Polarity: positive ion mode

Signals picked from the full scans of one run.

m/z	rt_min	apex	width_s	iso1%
184.992	11.37	2.8e1	6	-
111.526	11.37	2.3e1	5	-
102.040	11.37	6.1e0	4	-
579.298	11.38	3.2e1	3	-
165.996	11.38	1.5e1	4	-
102.128	11.38	6.1e0	2	-
102.097	11.39	1.7e1	7	-
139.993	11.40	3.9e1	6	-
333.252	11.40	3.2e1	5	-
158.011	11.40	1.2e1	4	-
125.969	11.40	6.1e0	4	-
632.197	11.41	6.1e0	7	-
185.991	11.42	8.1e0	3	-
158.968	11.42	3.8e1	5	-
117.967	11.42	1.1e1	5	-
522.019	11.42	3.6e0	3	-
525.766	11.42	3.0e0	4	-
138.984	11.44	8.1e0	6	-
128.961	11.45	2.6e1	10	-
336.279	11.45	1.2e1	7	-
579.296	11.46	2.3e1	5	-
145.964	11.46	9.7e0	5	-
114.974	11.47	9.5e0	5	-
558.172	11.48	1.0e1	4	-
576.278	11.48	5.1e0	5	-
102.035	11.48	4.1e0	4	-
154.999	11.48	2.9e1	4	-
182.987	11.49	3.3e1	10	-
223.992	11.49	1.0e1	8	-
143.966	11.50	3.6e1	15	-
139.996	11.51	3.4e1	3	-
149.037	11.52	6.1e0	4	-
171.993	11.52	5.1e0	4	-
487.259	11.53	3.8e1	3	-
337.283	11.53	1.8e1	5	-
115.969	11.53	2.2e1	11	-
114.020	11.53	5.6e0	6	-
110.521	11.53	5.1e0	4	-
158.967	11.54	3.9e1	4	-
150.005	11.54	4.1e0	5	-
169.983	11.55	8.1e0	7	-
579.304	11.56	1.6e1	7	-
139.997	11.57	3.5e1	4	-
128.958	11.57	2.4e1	19	-
145.961	11.57	1.2e1	5	-
100.013	11.57	8.1e0	12	-
487.248	11.59	3.5e1	4	-
111.525	11.59	2.8e1	23	-
185.987	11.59	9.0e0	4	-
114.015	11.59	5.5e0	4	-
158.971	11.59	3.1e1	5	-
333.253	11.59	1.7e1	8	-
171.153	11.59	5.1e0	5	-
335.264	11.60	4.1e1	3	-
522.318	11.60	4.1e1	4	-
158.014	11.60	7.5e0	4	-
110.023	11.61	4.2e1	36	-
479.321	11.61	3.7e1	5	-
537.310	11.61	1.1e1	5	-
101.513	11.62	6.1e0	7	-
141.005	11.63	1.7e1	6	-
163.994	11.63	7.0e0	4	-
110.523	11.63	6.1e0	5	-
460.288	11.63	5.1e0	7	-
141.000	11.64	2.2e1	14	-
201.023	11.64	1.8e1	4	-
130.970	11.64	1.1e1	4	-
354.279	11.64	8.0e0	3	-
102.096	11.65	1.9e1	11	-
103.962	11.65	5.1e0	4	-
109.022	11.65	3.0e0	3	-
114.024	11.66	5.1e0	4	-
182.201	11.66	4.1e0	4	-
114.972	11.67	7.1e0	5	-
126.975	11.68	4.1e0	4	-
165.989	11.70	1.3e1	5	-
130.009	11.70	5.1e0	4	-
279.241	11.70	3.8e1	19	-
101.012	11.72	7.1e0	2	-
101.968	11.73	4.1e0	3	-
110.972	11.74	4.7e0	2	-
140.958	11.75	7.1e0	5	-
115.972	11.75	2.6e1	10	-
224.000	11.75	1.4e1	3	-
111.987	11.75	1.0e1	3	-
507.268	11.75	8.1e0	3	-
261.221	11.75	7.1e0	4	-
164.013	11.75	4.1e0	5	-
117.973	11.76	8.4e0	6	-
496.388	11.76	8.1e0	5	-
256.929	11.77	1.0e1	6	-
108.970	11.77	5.1e0	8	-
112.521	11.78	2.7e1	18	-
243.898	11.78	1.3e1	4	-
201.020	11.79	1.8e1	5	-
144.994	11.80	8.1e0	6	-
101.074	11.80	1.3e1	5	-
145.970	11.80	1.1e1	3	-
102.096	11.80	1.0e1	3	-
241.894	11.81	1.7e1	5	-
169.986	11.81	9.1e0	4	-
103.964	11.83	4.1e0	3	-
165.992	11.84	1.7e1	6	-
100.014	11.84	1.5e1	7	-
597.294	11.84	5.1e0	4	-
109.968	11.84	4.1e0	4	-
140.995	11.85	2.1e1	6	-
102.513	11.85	7.1e0	4	-
143.967	11.86	3.2e1	6	-
112.525	11.86	1.7e1	4	-
130.972	11.86	2.3e1	6	-
572.441	11.86	1.5e1	5	-
616.477	11.86	5.1e0	7	-
101.077	11.87	1.0e1	2	-
528.426	11.89	2.8e1	4	-
111.524	11.89	2.6e1	4	-
101.510	11.89	9.1e0	9	-
185.991	11.89	9.1e0	4	-
156.975	11.89	6.1e0	4	-
115.969	11.90	2.3e1	4	-
183.974	11.90	9.1e0	4	-
275.890	11.90	4.1e0	4	-
113.020	11.91	2.1e1	28	-
127.972	11.91	8.0e0	2	-
241.893	11.92	2.1e1	5	-
144.989	11.92	1.1e1	10	-
393.319	11.92	6.1e0	3	-
124.964	11.92	5.3e0	6	-
484.393	11.92	3.5e1	7	-
396.341	11.93	3.1e1	3	-
424.364	11.93	2.3e1	7	-
171.153	11.93	4.1e0	4	-
112.523	11.94	1.6e1	6	-
489.358	11.94	1.5e1	6	-
529.413	11.94	8.1e0	4	-
139.991	11.95	4.1e1	3	-
201.012	11.95	1.6e1	8	-
179.004	11.95	6.1e0	5	-
110.529	11.95	4.6e0	5	-
165.994	11.96	1.4e1	5	-
468.397	11.96	1.0e1	4	-
102.509	11.96	6.8e0	5	-
111.915	11.96	4.7e0	4	-
440.374	11.97	4.2e1	6	-
415.321	11.97	2.5e1	3	-
379.314	11.97	3.6e1	6	-
445.333	11.97	3.3e1	5	-
366.340	11.98	4.2e1	6	20
158.968	11.98	3.8e1	20	-
410.361	11.98	3.2e1	6	-
528.425	11.98	2.2e1	6	-
125.969	11.98	1.0e1	3	-
380.340	11.99	3.8e1	13	-
366.328	12.00	4.0e1	11	-
115.971	12.00	2.4e1	5	-
415.312	12.00	1.9e1	5	-
102.089	12.00	9.1e0	7	-
124.969	12.00	4.1e0	5	-
445.323	12.01	3.4e1	8	-
100.016	12.01	2.0e1	2	-
159.980	12.01	1.2e1	7	-
146.986	12.02	5.1e0	7	-
358.271	12.02	1.6e1	4	-
130.974	12.02	1.4e1	3	-
111.986	12.02	1.2e1	8	-
512.432	12.02	4.1e0	5	-
424.376	12.03	2.1e1	3	-
128.959	12.04	2.1e1	6	-
102.097	12.04	1.2e1	5	-
292.265	12.04	5.1e0	4	-
291.269	12.05	1.5e1	3	-
314.246	12.05	6.1e0	4	-
620.442	12.05	4.1e0	5	-
151.992	12.06	5.1e0	6	-
182.982	12.07	3.9e1	6	-
140.998	12.07	2.6e1	8	-
115.974	12.08	2.4e1	11	-
165.990	12.08	1.2e1	5	-
109.527	12.08	4.1e0	4	-
110.977	12.08	3.6e0	4	-
241.891	12.08	2.0e1	6	-
349.306	12.09	2.2e1	5	-
130.977	12.09	1.1e1	5	-
187.985	12.09	5.1e0	4	-
401.296	12.10	3.6e1	8	-
572.447	12.10	9.1e0	6	-
114.017	12.10	5.1e0	4	-
357.281	12.11	4.1e1	5	-
184.991	12.11	3.4e1	13	-
410.364	12.12	2.7e1	11	26
488.355	12.12	7.1e0	5	-
213.900	12.12	5.1e0	6	-
125.969	12.13	1.0e1	6	-
101.016	12.13	7.1e0	10	-
497.354	12.13	3.7e1	6	-
101.077	12.13	1.6e1	5	-
114.014	12.13	6.1e0	3	-
110.023	12.14	3.9e1	63	-
291.260	12.14	2.0e1	5	-
277.186	12.14	1.2e1	4	-
